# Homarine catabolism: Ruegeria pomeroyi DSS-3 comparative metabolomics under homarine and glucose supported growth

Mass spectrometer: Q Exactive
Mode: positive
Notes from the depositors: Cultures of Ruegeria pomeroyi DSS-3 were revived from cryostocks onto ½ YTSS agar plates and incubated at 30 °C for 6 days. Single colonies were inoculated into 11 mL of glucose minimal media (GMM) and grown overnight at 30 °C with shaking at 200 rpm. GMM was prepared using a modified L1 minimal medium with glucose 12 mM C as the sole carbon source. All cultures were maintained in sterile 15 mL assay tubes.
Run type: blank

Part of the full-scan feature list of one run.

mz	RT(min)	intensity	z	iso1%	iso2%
150.1027	9.20	5.6e4	-	-	-
127.0503	9.20	5.5e4	-	-	-
108.0565	9.20	5.3e4	-	-	-
157.0972	9.20	5.2e4	-	-	-
115.0505	9.20	4.9e4	-	-	-
133.0609	9.20	4.9e4	-	-	-
118.0620	9.20	4.8e4	-	-	-
206.1031	9.20	4.7e4	-	-	-
85.0515	9.20	4.6e4	-	-	-
209.9872	9.20	4.5e4	-	-	-
114.0553	9.20	4.4e4	-	-	-
84.0450	9.20	4.0e4	-	-	-
111.0668	9.20	3.8e4	-	-	-
119.0830	9.20	3.7e4	-	-	-
161.0922	9.20	3.5e4	-	-	-
76.0764	9.20	3.4e4	-	-	-
122.5473	9.20	2.9e4	-	-	-
72.0451	9.20	2.8e4	-	-	-
197.1285	9.20	2.6e4	-	-	-
234.1337	9.20	2.4e4	-	-	-
211.9844	9.20	2.2e4	-	-	-
173.1285	9.20	1.9e4	-	-	-
170.1288	9.20	1.9e4	-	-	-
137.0709	9.20	1.9e4	-	-	-
134.0714	9.20	1.9e4	-	-	-
224.1280	9.21	2.9e4	-	-	-
60.0673	9.21	2.6e4	-	-	-
169.0933	9.21	2.4e4	-	-	-
216.0952	9.21	1.8e4	-	-	-
162.1278	9.21	1.5e4	-	-	-
94.0456	9.26	5.5e4	-	-	-
106.0528	9.26	3.4e4	-	-	-
213.0939	9.26	3.3e4	-	-	-
715.5440	9.29	1.6e4	-	-	-
60.0582	9.31	1.4e5	-	-	-
60.0673	9.31	3.7e4	-	-	-
198.1279	9.31	2.4e4	-	-	-
124.1023	9.31	2.0e4	-	-	-
164.1070	9.31	1.5e4	-	-	-
120.0957	9.32	2.3e4	-	-	-
